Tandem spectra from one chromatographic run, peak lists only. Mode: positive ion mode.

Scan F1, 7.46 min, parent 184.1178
133.980 -- 1000;
97.991 -- 867;
101.949 -- 748;
123.956 -- 519;
100.934 -- 504;
138.920 -- 415;
156.967 -- 415;
109.099 -- 407;
143.995 -- 400;
120.954 -- 378;
174.973 -- 378;
158.971 -- 370;
116.967 -- 363;
176.987 -- 355;
142.991 -- 348;
145.018 -- 341;
149.029 -- 326;
124.970 -- 296;
125.982 -- 289;
160.997 -- 281;
97.971 -- 244;
140.112 -- 119

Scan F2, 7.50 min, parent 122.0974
106.067 -- 1000;
107.074 -- 546;
103.054 -- 487;
106.084 -- 252;
120.080 -- 151

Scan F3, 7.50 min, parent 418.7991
339.226 -- 1000;
321.212 -- 543;
357.229 -- 507;
379.270 -- 383;
340.224 -- 318;
338.910 -- 306;
331.222 -- 258;
343.131 -- 229;
104.109 -- 193;
349.170 -- 193;
146.981 -- 190;
343.200 -- 184;
125.001 -- 181;
378.765 -- 178;
282.903 -- 160;
310.330 -- 160;
370.292 -- 160;
388.282 -- 160;
258.034 -- 157;
321.333 -- 157;
418.805 -- 157;
357.855 -- 154;
167.141 -- 151;
230.928 -- 151;
339.264 -- 151;
351.801 -- 151;
353.271 -- 151;
398.784 -- 148;
212.036 -- 145;
313.205 -- 142;
371.050 -- 142;
181.026 -- 140;
287.683 -- 140;
301.147 -- 140;
265.258 -- 136;
353.236 -- 136

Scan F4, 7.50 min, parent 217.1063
156.049 -- 1000;
117.933 -- 661;
191.940 -- 661;
136.938 -- 571;
146.998 -- 536;
158.984 -- 500;
147.034 -- 473;
204.904 -- 438;
132.904 -- 420;
194.910 -- 375;
199.994 -- 348;
134.937 -- 339

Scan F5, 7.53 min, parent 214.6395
131.000 -- 1000;
182.936 -- 597;
191.976 -- 370;
176.942 -- 359;
134.995 -- 326;
174.812 -- 321;
202.909 -- 321;
95.093 -- 298;
100.990 -- 293;
112.073 -- 293;
183.083 -- 293;
133.927 -- 282;
149.017 -- 276;
98.974 -- 271;
112.923 -- 254;
184.103 -- 232;
133.000 -- 210;
191.003 -- 166;
116.934 -- 144;
49.908 -- 33

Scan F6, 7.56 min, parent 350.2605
112.028 -- 1000;
121.035 -- 324;
149.010 -- 311;
327.952 -- 302;
234.087 -- 297;
231.149 -- 279;
217.017 -- 275;
212.131 -- 270;
261.022 -- 266;
167.025 -- 248;
109.101 -- 239;
123.117 -- 234;
139.007 -- 234;
250.945 -- 234;
341.237 -- 221;
234.904 -- 212;
314.209 -- 212;
321.922 -- 212;
269.211 -- 207;
248.893 -- 203;
313.215 -- 203;
309.206 -- 189;
203.133 -- 185;
315.198 -- 185;
339.220 -- 185;
344.948 -- 185;
335.291 -- 180;
274.942 -- 176;
239.237 -- 167;
320.919 -- 158;
286.752 -- 153;
300.301 -- 153;
295.193 -- 149;
223.051 -- 122;
290.193 -- 117;
331.215 -- 108

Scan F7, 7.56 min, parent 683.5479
353.270 -- 1000;
354.268 -- 288;
355.279 -- 244;
641.087 -- 196;
123.040 -- 142;
643.088 -- 131;
539.129 -- 127;
540.345 -- 123;
350.839 -- 121;
525.186 -- 117;
634.788 -- 115;
353.311 -- 113;
444.992 -- 109;
290.892 -- 106;
481.445 -- 106;
537.204 -- 106;
477.858 -- 104;
429.140 -- 102;
340.233 -- 100;
408.026 -- 100;
352.293 -- 98;
213.005 -- 96;
331.211 -- 96;
350.760 -- 96;
463.399 -- 96;
644.007 -- 96;
605.186 -- 92;
516.814 -- 90;
523.186 -- 90;
416.836 -- 88;
529.198 -- 88;
217.117 -- 86;
393.267 -- 86;
542.790 -- 86;
355.818 -- 83;
225.074 -- 81

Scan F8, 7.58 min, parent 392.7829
339.228 -- 1000;
331.226 -- 796;
321.223 -- 786;
294.894 -- 680;
321.210 -- 651;
330.911 -- 651;
136.114 -- 641;
316.878 -- 641;
276.919 -- 631;
322.216 -- 631;
299.188 -- 602;
370.258 -- 602;
162.948 -- 592;
180.951 -- 592;
295.903 -- 563;
280.218 -- 553;
319.189 -- 553;
280.981 -- 534;
296.197 -- 524;
350.863 -- 524;
150.027 -- 515;
314.908 -- 495;
331.269 -- 495;
359.227 -- 485;
269.926 -- 476;
312.911 -- 476;
353.273 -- 476;
391.233 -- 476;
328.908 -- 466;
344.216 -- 456;
149.078 -- 447;
295.201 -- 447;
357.232 -- 447;
386.872 -- 447;
255.060 -- 437;
322.708 -- 437

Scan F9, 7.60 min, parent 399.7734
321.214 -- 1000;
331.216 -- 944;
339.226 -- 570;
322.213 -- 429;
340.230 -- 377;
313.215 -- 318;
236.168 -- 285;
354.337 -- 246;
368.884 -- 229;
305.090 -- 226;
378.277 -- 223;
274.708 -- 220;
181.026 -- 216;
293.187 -- 213;
163.039 -- 207;
137.061 -- 200;
281.245 -- 200;
283.257 -- 200;
339.337 -- 200;
163.014 -- 197;
301.143 -- 193;
362.236 -- 190;
397.271 -- 187;
330.896 -- 184;
287.140 -- 180;
161.031 -- 177;
166.067 -- 174;
388.765 -- 174;
398.244 -- 174;
267.942 -- 171;
151.013 -- 167;
284.693 -- 167;
335.229 -- 167;
383.154 -- 167;
150.044 -- 161;
180.954 -- 161

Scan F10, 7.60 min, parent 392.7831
313.202 -- 1000;
295.197 -- 784;
339.227 -- 617;
321.211 -- 525;
353.267 -- 488;
306.088 -- 475;
340.231 -- 469;
350.276 -- 457;
293.147 -- 444;
317.208 -- 438;
349.219 -- 420;
279.223 -- 414;
354.887 -- 414;
381.776 -- 414;
231.136 -- 395;
375.241 -- 395;
311.906 -- 389;
363.247 -- 383;
149.028 -- 376;
371.280 -- 364;
207.135 -- 358;
373.900 -- 352;
374.262 -- 346;
137.133 -- 340;
258.044 -- 340;
328.962 -- 340;
137.021 -- 333;
271.144 -- 327;
331.220 -- 327;
327.167 -- 321;
373.242 -- 321;
390.309 -- 321;
180.954 -- 315;
387.957 -- 315;
239.255 -- 309;
125.010 -- 302

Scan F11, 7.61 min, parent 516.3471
231.145 -- 1000;
350.261 -- 526;
313.211 -- 457;
387.245 -- 416;
223.050 -- 414;
112.030 -- 380;
295.199 -- 362;
473.304 -- 302;
388.247 -- 274;
331.223 -- 247;
350.763 -- 237;
405.262 -- 224;
240.150 -- 208;
176.994 -- 202;
114.028 -- 189;
232.148 -- 181;
109.099 -- 152;
314.275 -- 148;
138.140 -- 141;
451.400 -- 139;
339.231 -- 137;
350.906 -- 135;
361.244 -- 135;
113.033 -- 133;
149.010 -- 131;
404.175 -- 125;
389.267 -- 123;
462.375 -- 121;
212.128 -- 119;
412.245 -- 116;
240.238 -- 112;
332.236 -- 112;
197.080 -- 110;
307.113 -- 108;
335.220 -- 108;
357.241 -- 108

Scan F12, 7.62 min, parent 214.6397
131.002 -- 1000;
149.014 -- 740;
100.989 -- 488;
116.986 -- 300;
112.026 -- 288;
115.974 -- 284;
200.949 -- 256;
128.014 -- 248;
136.931 -- 236;
112.992 -- 208;
142.977 -- 208;
98.978 -- 196;
118.999 -- 192;
189.056 -- 188;
142.021 -- 184;
140.916 -- 152;
167.022 -- 128;
132.006 -- 112;
207.903 -- 64

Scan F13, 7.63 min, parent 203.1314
131.003 -- 1000;
149.014 -- 990;
100.991 -- 457;
109.103 -- 375;
98.978 -- 311;
151.021 -- 242;
112.993 -- 222;
142.957 -- 205;
122.947 -- 181;
188.145 -- 160;
143.997 -- 154;
167.024 -- 154;
201.152 -- 150;
153.070 -- 143;
177.960 -- 133;
116.000 -- 109;
133.016 -- 89;
117.072 -- 34

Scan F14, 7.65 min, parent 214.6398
131.003 -- 1000;
112.996 -- 383;
149.016 -- 338;
140.918 -- 325;
128.957 -- 318;
164.989 -- 318;
97.996 -- 312;
121.098 -- 305;
125.987 -- 305;
162.991 -- 305;
136.928 -- 292;
100.988 -- 273;
134.940 -- 273;
167.020 -- 253;
131.068 -- 136;
149.187 -- 117

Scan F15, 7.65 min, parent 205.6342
131.003 -- 1000;
149.014 -- 474;
98.976 -- 330;
112.992 -- 183;
133.003 -- 106;
113.843 -- 95;
131.999 -- 93;
134.997 -- 91;
151.043 -- 82;
105.001 -- 78;
109.103 -- 75;
163.082 -- 74;
167.023 -- 72;
177.096 -- 72;
187.066 -- 69;
141.027 -- 67;
185.038 -- 65;
171.054 -- 64;
116.982 -- 56;
104.985 -- 47;
134.000 -- 39;
143.949 -- 39;
149.039 -- 38;
167.128 -- 36

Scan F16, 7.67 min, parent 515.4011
350.761 -- 1000;
350.260 -- 979;
351.262 -- 386;
231.154 -- 353;
473.308 -- 249;
314.304 -- 237;
431.737 -- 231;
504.331 -- 213;
352.260 -- 210;
379.292 -- 210;
295.195 -- 195;
515.403 -- 188;
146.003 -- 182;
319.199 -- 182;
403.859 -- 179;
455.299 -- 179;
376.178 -- 176;
402.125 -- 176;
457.962 -- 173;
306.141 -- 170;
464.340 -- 170;
359.280 -- 167;
452.826 -- 167;
311.140 -- 161;
454.233 -- 161;
194.915 -- 158;
299.192 -- 155;
351.760 -- 155;
402.828 -- 155;
384.835 -- 152;
493.820 -- 146;
370.774 -- 140;
408.814 -- 140;
454.827 -- 140;
471.203 -- 140;
495.237 -- 140

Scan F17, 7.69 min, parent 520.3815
348.364 -- 1000;
478.332 -- 171;
339.217 -- 157;
123.119 -- 131;
366.382 -- 131;
124.999 -- 125;
184.219 -- 125;
325.276 -- 123;
325.204 -- 117;
287.214 -- 115;
322.179 -- 115;
350.363 -- 115;
407.981 -- 113;
416.918 -- 113;
142.031 -- 109;
157.025 -- 109;
347.922 -- 109;
415.245 -- 107;
447.384 -- 107;
321.203 -- 105;
464.351 -- 105;
499.573 -- 105;
504.356 -- 105;
349.366 -- 103;
237.120 -- 99;
402.808 -- 99;
138.055 -- 97;
265.281 -- 97;
372.228 -- 97;
415.160 -- 97;
223.102 -- 95;
358.869 -- 95;
389.307 -- 95;
446.339 -- 95;
447.340 -- 95;
505.359 -- 95

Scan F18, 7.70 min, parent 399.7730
339.223 -- 1000;
331.216 -- 400;
321.204 -- 342;
295.195 -- 321;
357.233 -- 275;
340.224 -- 233;
296.876 -- 203;
357.878 -- 192;
311.298 -- 176;
313.207 -- 169;
317.190 -- 166;
359.891 -- 162;
357.110 -- 159;
337.211 -- 152;
398.218 -- 139;
267.949 -- 136;
360.054 -- 134;
184.077 -- 132;
301.226 -- 132;
324.243 -- 132;
278.100 -- 129;
343.205 -- 129;
130.163 -- 127;
200.098 -- 127;
369.017 -- 125;
397.347 -- 122;
262.929 -- 118;
104.106 -- 115;
109.099 -- 115;
351.749 -- 115;
310.803 -- 113;
357.141 -- 113;
224.105 -- 111;
317.220 -- 111;
358.234 -- 109;
372.873 -- 109

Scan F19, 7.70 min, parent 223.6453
131.001 -- 1000;
176.985 -- 812;
140.958 -- 731;
158.969 -- 570;
154.947 -- 490;
161.121 -- 443;
165.099 -- 436;
166.953 -- 436;
221.923 -- 423;
112.992 -- 389;
162.004 -- 389;
165.155 -- 389;
152.954 -- 376;
203.136 -- 376;
211.118 -- 376;
168.112 -- 369;
195.928 -- 369;
97.993 -- 356;
123.118 -- 356;
136.938 -- 356;
139.009 -- 349;
141.938 -- 349;
156.977 -- 342;
130.952 -- 329;
121.096 -- 295;
142.984 -- 295;
167.040 -- 289;
165.076 -- 269;
101.944 -- 262;
201.079 -- 161;
96.937 -- 134;
189.998 -- 134;
179.127 -- 128;
95.083 -- 114;
187.804 -- 101;
200.932 -- 94

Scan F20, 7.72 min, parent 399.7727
339.224 -- 1000;
340.228 -- 881;
343.197 -- 766;
321.212 -- 697;
313.207 -- 491;
295.196 -- 436;
331.215 -- 358;
365.238 -- 353;
267.949 -- 330;
354.876 -- 326;
163.018 -- 316;
332.214 -- 316;
378.765 -- 303;
338.220 -- 293;
159.049 -- 289;
185.990 -- 289;
178.976 -- 275;
306.158 -- 271;
322.216 -- 266;
389.287 -- 257;
295.290 -- 248;
297.209 -- 248;
383.719 -- 243;
239.052 -- 239;
153.126 -- 234;
358.249 -- 234;
361.215 -- 234;
282.157 -- 225;
349.232 -- 220;
359.869 -- 220;
396.688 -- 220;
312.887 -- 216;
335.171 -- 216;
198.968 -- 211;
273.140 -- 211

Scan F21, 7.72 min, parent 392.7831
344.201 -- 1000;
339.226 -- 989;
321.210 -- 978;
384.008 -- 879;
371.227 -- 835;
309.930 -- 780;
331.215 -- 758;
372.270 -- 758;
149.027 -- 725;
298.944 -- 714;
295.196 -- 703;
107.969 -- 692;
167.033 -- 692;
324.304 -- 692;
261.161 -- 681;
239.249 -- 670;
260.267 -- 670;
274.923 -- 670;
296.190 -- 659;
245.043 -- 648;
337.212 -- 648;
260.720 -- 637;
330.672 -- 637;
358.243 -- 637;
361.237 -- 637;
348.186 -- 626;
362.223 -- 626;
363.210 -- 626;
174.129 -- 615;
366.956 -- 615;
381.284 -- 615;
241.084 -- 583;
359.235 -- 583;
119.085 -- 561;
270.168 -- 561;
391.213 -- 561

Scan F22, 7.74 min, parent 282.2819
107.085 -- 1000;
143.992 -- 453;
176.908 -- 446;
202.957 -- 446;
128.109 -- 419;
279.149 -- 419;
240.273 -- 412;
136.933 -- 399;
150.134 -- 399;
137.129 -- 372;
93.071 -- 344;
176.982 -- 344;
205.058 -- 344;
142.157 -- 331;
250.088 -- 331;
183.035 -- 324;
242.957 -- 318;
100.080 -- 304;
91.053 -- 270;
233.907 -- 270;
163.151 -- 236;
96.116 -- 209;
97.104 -- 209

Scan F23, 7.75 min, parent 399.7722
343.197 -- 1000;
339.226 -- 624;
313.208 -- 506;
331.220 -- 485;
295.195 -- 448;
321.210 -- 380;
322.219 -- 343;
361.211 -- 327;
341.217 -- 302;
314.212 -- 284;
358.236 -- 207;
382.893 -- 207;
266.930 -- 204;
355.251 -- 198;
166.062 -- 191;
387.369 -- 191;
230.992 -- 188;
184.080 -- 185;
260.123 -- 179;
389.295 -- 179;
259.763 -- 173;
312.047 -- 173;
276.042 -- 170;
124.999 -- 167;
358.892 -- 164;
319.875 -- 161;
194.946 -- 157;
320.164 -- 157;
221.198 -- 154;
279.000 -- 154;
311.200 -- 154;
313.018 -- 154;
372.278 -- 154;
200.960 -- 151;
229.087 -- 145;
344.204 -- 142

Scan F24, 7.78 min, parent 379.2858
294.902 -- 1000;
319.202 -- 442;
330.938 -- 412;
287.879 -- 352;
224.018 -- 322;
295.888 -- 312;
295.328 -- 307;
109.103 -- 292;
272.930 -- 286;
261.946 -- 281;
310.917 -- 276;
312.873 -- 276;
313.212 -- 276;
131.002 -- 271;
296.903 -- 266;
340.236 -- 266;
355.221 -- 256;
214.932 -- 246;
231.052 -- 246;
321.240 -- 246;
124.995 -- 236;
274.903 -- 236;
313.021 -- 236;
337.215 -- 236;
312.912 -- 216;
332.226 -- 216;
277.894 -- 206;
340.883 -- 206;
163.014 -- 201;
266.286 -- 201;
285.167 -- 201;
361.206 -- 201;
197.989 -- 196;
293.147 -- 191;
330.900 -- 191;
242.920 -- 186

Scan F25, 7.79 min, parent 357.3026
121.102 -- 1000;
109.101 -- 769;
97.098 -- 672;
135.119 -- 581;
299.901 -- 489;
111.118 -- 360;
171.049 -- 349;
275.890 -- 339;
243.864 -- 333;
149.134 -- 328;
156.151 -- 323;
251.188 -- 323;
205.206 -- 274;
271.124 -- 274;
279.888 -- 263;
312.879 -- 263;
319.203 -- 263;
323.223 -- 258;
111.078 -- 253;
265.255 -- 253;
297.888 -- 253;
147.113 -- 247;
230.925 -- 247;
259.138 -- 247;
262.936 -- 242;
226.923 -- 237;
251.112 -- 231;
240.951 -- 215;
274.939 -- 215;
326.908 -- 215;
340.218 -- 215;
208.124 -- 210;
337.209 -- 210;
238.871 -- 204;
189.157 -- 199;
221.091 -- 199

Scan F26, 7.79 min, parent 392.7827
325.219 -- 1000;
339.222 -- 587;
321.220 -- 529;
180.962 -- 424;
104.108 -- 390;
233.232 -- 372;
331.233 -- 372;
372.286 -- 360;
259.151 -- 349;
317.208 -- 349;
318.943 -- 349;
326.235 -- 337;
343.215 -- 337;
154.944 -- 331;
357.867 -- 326;
184.074 -- 320;
124.998 -- 302;
149.024 -- 302;
335.207 -- 302;
357.240 -- 297;
322.218 -- 291;
337.205 -- 291;
294.892 -- 285;
330.922 -- 285;
292.874 -- 279;
312.916 -- 279;
391.276 -- 273;
311.195 -- 267;
303.198 -- 262;
335.102 -- 262;
340.228 -- 262;
367.204 -- 262;
295.201 -- 256;
299.088 -- 256;
373.254 -- 256;
269.923 -- 250

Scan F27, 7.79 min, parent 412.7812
339.222 -- 1000;
321.214 -- 558;
367.260 -- 385;
340.225 -- 311;
319.199 -- 290;
357.230 -- 275;
337.209 -- 266;
322.220 -- 248;
370.888 -- 245;
331.218 -- 236;
321.286 -- 218;
343.205 -- 218;
388.879 -- 215;
279.931 -- 212;
381.294 -- 212;
265.271 -- 203;
403.308 -- 203;
199.131 -- 200;
281.158 -- 194;
393.295 -- 185;
242.929 -- 182;
124.996 -- 179;
322.876 -- 179;
180.967 -- 176;
287.231 -- 176;
342.229 -- 176;
367.352 -- 176;
181.028 -- 173;
223.959 -- 173;
364.866 -- 170;
387.228 -- 167;
324.193 -- 161;
339.406 -- 161;
369.159 -- 161;
370.207 -- 161;
387.169 -- 161

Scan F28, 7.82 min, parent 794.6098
184.075 -- 1000;
735.528 -- 505;
794.608 -- 438;
736.535 -- 351;
606.560 -- 276;
104.108 -- 204;
611.547 -- 204;
792.578 -- 172;
655.568 -- 170;
185.076 -- 148;
146.981 -- 145;
604.544 -- 139;
325.213 -- 131;
339.319 -- 123;
544.846 -- 123;
595.109 -- 123;
382.154 -- 118;
665.471 -- 116;
612.551 -- 114;
125.006 -- 110;
443.180 -- 110;
578.754 -- 108;
762.372 -- 106;
429.177 -- 104;
377.329 -- 102;
749.001 -- 102;
455.311 -- 100;
792.384 -- 100;
195.007 -- 98;
318.094 -- 98;
627.518 -- 94;
757.500 -- 94;
726.069 -- 92;
515.150 -- 89;
632.894 -- 89;
653.548 -- 89

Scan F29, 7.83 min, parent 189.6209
149.121 -- 1000;
125.942 -- 548;
134.113 -- 404;
144.985 -- 397;
162.085 -- 377;
188.118 -- 329;
136.945 -- 322;
149.092 -- 301;
132.934 -- 260;
151.040 -- 219

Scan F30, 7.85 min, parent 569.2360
569.238 -- 1000;
525.329 -- 204;
426.822 -- 144;
279.046 -- 138;
288.926 -- 138;
321.208 -- 138;
404.800 -- 134;
125.133 -- 127;
179.066 -- 125;
337.214 -- 125;
195.004 -- 123;
419.254 -- 123;
456.833 -- 121;
518.875 -- 121;
176.990 -- 117;
240.115 -- 115;
414.390 -- 115;
264.257 -- 113;
224.925 -- 108;
567.501 -- 108;
448.159 -- 106;
507.321 -- 106;
336.926 -- 102;
418.850 -- 102;
318.883 -- 100;
373.212 -- 100;
487.855 -- 100;
339.231 -- 96;
404.319 -- 96;
509.228 -- 96;
416.800 -- 93;
457.816 -- 93;
487.354 -- 93;
523.778 -- 93;
526.334 -- 89;
527.350 -- 87

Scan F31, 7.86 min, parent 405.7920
337.209 -- 1000;
184.076 -- 652;
340.238 -- 577;
339.227 -- 565;
319.194 -- 478;
341.206 -- 419;
355.219 -- 403;
313.211 -- 368;
239.086 -- 316;
331.220 -- 316;
330.086 -- 289;
338.214 -- 261;
164.027 -- 257;
296.084 -- 257;
210.070 -- 249;
405.789 -- 249;
264.271 -- 241;
295.195 -- 237;
265.273 -- 233;
337.173 -- 233;
307.204 -- 221;
323.244 -- 213;
163.151 -- 209;
240.099 -- 209;
365.227 -- 209;
245.012 -- 206;
386.868 -- 206;
317.023 -- 202;
373.773 -- 202;
377.263 -- 202;
385.284 -- 202;
383.240 -- 198;
258.040 -- 194;
320.204 -- 194;
280.081 -- 190

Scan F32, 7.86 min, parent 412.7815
339.225 -- 1000;
321.210 -- 688;
369.208 -- 294;
341.238 -- 291;
230.933 -- 285;
357.233 -- 273;
333.256 -- 265;
340.220 -- 265;
371.771 -- 256;
343.208 -- 247;
352.877 -- 215;
268.098 -- 200;
393.303 -- 191;
305.072 -- 188;
343.213 -- 188;
287.160 -- 185;
375.048 -- 185;
236.248 -- 182;
163.016 -- 177;
220.934 -- 177;
382.263 -- 177;
95.085 -- 171;
135.120 -- 171;
282.916 -- 168;
198.037 -- 165;
356.874 -- 165;
394.863 -- 165;
294.316 -- 162;
298.194 -- 162;
392.790 -- 162;
182.035 -- 156;
393.816 -- 156;
162.944 -- 153;
216.976 -- 153;
240.104 -- 153;
284.905 -- 153

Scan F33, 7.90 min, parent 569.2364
569.235 -- 1000;
337.203 -- 51;
442.234 -- 51;
372.174 -- 50;
340.857 -- 49;
184.070 -- 48;
562.231 -- 46;
395.251 -- 46;
336.210 -- 45;
385.276 -- 43;
426.321 -- 43;
176.990 -- 41;
418.325 -- 40;
414.730 -- 39;
494.834 -- 38;
527.332 -- 38;
438.867 -- 36;
532.367 -- 36;
109.103 -- 35;
197.989 -- 35;
525.325 -- 35;
146.976 -- 34;
432.888 -- 34;
464.385 -- 34;
426.830 -- 33;
517.203 -- 33;
336.915 -- 32;
448.837 -- 32;
452.840 -- 32;
533.331 -- 30;
158.963 -- 29;
398.097 -- 29;
525.189 -- 29;
526.345 -- 29;
367.185 -- 28;
339.231 -- 27

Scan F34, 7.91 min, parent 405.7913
319.196 -- 1000;
339.220 -- 929;
184.076 -- 517;
337.208 -- 458;
313.203 -- 437;
357.242 -- 349;
307.081 -- 328;
111.116 -- 302;
385.269 -- 281;
367.192 -- 269;
364.763 -- 265;
105.113 -- 260;
306.221 -- 260;
306.249 -- 256;
200.952 -- 248;
317.208 -- 244;
322.908 -- 244;
354.205 -- 244;
207.023 -- 240;
290.902 -- 240;
338.381 -- 240;
220.207 -- 235;
229.979 -- 235;
275.177 -- 235;
365.242 -- 235;
214.009 -- 227;
210.093 -- 223;
341.240 -- 223;
224.910 -- 219;
300.884 -- 219;
300.933 -- 219;
325.244 -- 219;
326.243 -- 219;
349.249 -- 219;
362.244 -- 219;
146.983 -- 214

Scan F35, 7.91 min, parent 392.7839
184.072 -- 1000;
337.207 -- 846;
331.215 -- 837;
339.226 -- 699;
357.235 -- 667;
363.153 -- 577;
372.144 -- 577;
381.158 -- 569;
313.197 -- 545;
107.085 -- 512;
321.205 -- 512;
325.204 -- 504;
340.234 -- 496;
161.966 -- 471;
163.953 -- 471;
324.889 -- 471;
360.258 -- 471;
149.022 -- 463;
267.167 -- 463;
286.179 -- 463;
255.159 -- 455;
322.221 -- 455;
372.286 -- 455;
319.189 -- 447;
391.280 -- 447;
135.060 -- 431;
192.958 -- 431;
318.769 -- 431;
363.070 -- 431;
257.152 -- 423;
281.181 -- 423;
294.895 -- 423;
358.228 -- 423;
274.893 -- 415;
306.907 -- 415;
361.748 -- 415

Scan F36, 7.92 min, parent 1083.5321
553.258 -- 1000;
554.265 -- 407;
555.266 -- 201;
961.658 -- 101;
741.482 -- 94;
556.174 -- 93;
226.947 -- 85;
834.521 -- 85;
911.133 -- 85;
953.670 -- 85;
958.617 -- 83;
782.579 -- 78;
846.638 -- 77;
782.633 -- 75;
818.643 -- 75;
123.044 -- 73;
556.275 -- 73;
1003.049 -- 72;
616.198 -- 69;
809.620 -- 67;
821.538 -- 67;
554.066 -- 62;
936.642 -- 62;
1009.324 -- 62;
545.027 -- 59;
552.136 -- 56;
555.959 -- 56;
812.596 -- 56;
546.436 -- 51;
808.652 -- 51;
729.634 -- 46;
969.846 -- 43;
649.854 -- 42;
795.643 -- 42;
531.279 -- 40;
552.272 -- 40

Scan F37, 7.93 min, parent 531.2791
119.086 -- 1000;
263.131 -- 457;
133.065 -- 291;
143.084 -- 273;
258.149 -- 239;
105.111 -- 235;
134.070 -- 225;
234.081 -- 204;
104.108 -- 201;
321.219 -- 201;
120.090 -- 190;
287.079 -- 187;
240.896 -- 183;
392.805 -- 183;
111.040 -- 180;
287.190 -- 180;
528.644 -- 177;
191.108 -- 170;
276.886 -- 170;
313.268 -- 170;
381.166 -- 170;
447.232 -- 170;
322.222 -- 166;
411.781 -- 166;
231.025 -- 163;
340.221 -- 163;
443.234 -- 163;
305.097 -- 159;
339.226 -- 159;
459.227 -- 159;
478.332 -- 156;
529.371 -- 156;
264.131 -- 152;
359.937 -- 152;
436.864 -- 149;
471.350 -- 149

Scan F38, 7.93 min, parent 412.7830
339.223 -- 1000;
322.223 -- 461;
321.214 -- 375;
357.237 -- 254;
372.153 -- 201;
340.227 -- 199;
301.706 -- 181;
370.882 -- 179;
325.202 -- 174;
381.267 -- 168;
162.942 -- 159;
248.940 -- 152;
320.915 -- 152;
355.262 -- 150;
394.843 -- 148;
392.773 -- 141;
188.003 -- 135;
104.108 -- 130;
124.117 -- 130;
180.954 -- 130;
290.152 -- 130;
299.202 -- 130;
269.234 -- 128;
323.214 -- 126;
209.084 -- 124;
270.889 -- 124;
281.075 -- 124;
372.266 -- 124;
384.156 -- 124;
276.870 -- 121;
296.208 -- 121;
333.871 -- 121;
198.973 -- 119;
333.257 -- 119;
409.160 -- 119;
260.778 -- 117

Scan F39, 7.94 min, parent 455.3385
455.336 -- 1000;
301.696 -- 147;
379.183 -- 136;
350.871 -- 130;
313.211 -- 126;
387.859 -- 126;
339.210 -- 118;
266.917 -- 114;
163.940 -- 112;
180.966 -- 112;
398.037 -- 112;
312.842 -- 108;
357.232 -- 108;
258.037 -- 106;
343.058 -- 106;
427.324 -- 106;
319.189 -- 104;
321.209 -- 104;
432.859 -- 104;
261.972 -- 102;
321.236 -- 102;
345.214 -- 98;
387.267 -- 98;
413.260 -- 98;
154.939 -- 96;
163.009 -- 94;
207.029 -- 94;
338.212 -- 94;
372.866 -- 94;
426.331 -- 94;
123.124 -- 92;
337.218 -- 92;
453.330 -- 88;
339.238 -- 86;
364.246 -- 86;
369.251 -- 86

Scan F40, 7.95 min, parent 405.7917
184.074 -- 1000;
321.215 -- 535;
337.206 -- 431;
339.223 -- 376;
125.002 -- 371;
319.198 -- 293;
264.275 -- 259;
338.213 -- 253;
345.210 -- 239;
296.060 -- 230;
307.194 -- 227;
295.192 -- 224;
331.211 -- 221;
185.082 -- 201;
207.100 -- 195;
240.038 -- 195;
297.778 -- 195;
310.912 -- 195;
243.057 -- 193;
320.206 -- 187;
274.177 -- 184;
262.253 -- 178;
279.223 -- 178;
365.250 -- 175;
375.773 -- 172;
121.101 -- 170;
234.934 -- 170;
155.009 -- 167;
313.224 -- 164;
296.199 -- 161;
126.005 -- 158;
355.212 -- 158;
253.134 -- 155;
265.274 -- 155;
283.264 -- 152;
300.194 -- 152

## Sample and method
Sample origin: Homo sapiens
MS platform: maXis
Preparation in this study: Sputum extracted sequentially with ethyl acetate then methanol, dried, redissolved in methanol. Bruker maXis qTOF, water/acetonitrile gradient with 0.1% formic acid, positive mode data-dependent MS/MS.
This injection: extract: ethyl acetate then methanol; clinical group: cystic fibrosis; method: maXis qTOF, positive mode; material: sputum
Title: 4y longitudinal
MassIVE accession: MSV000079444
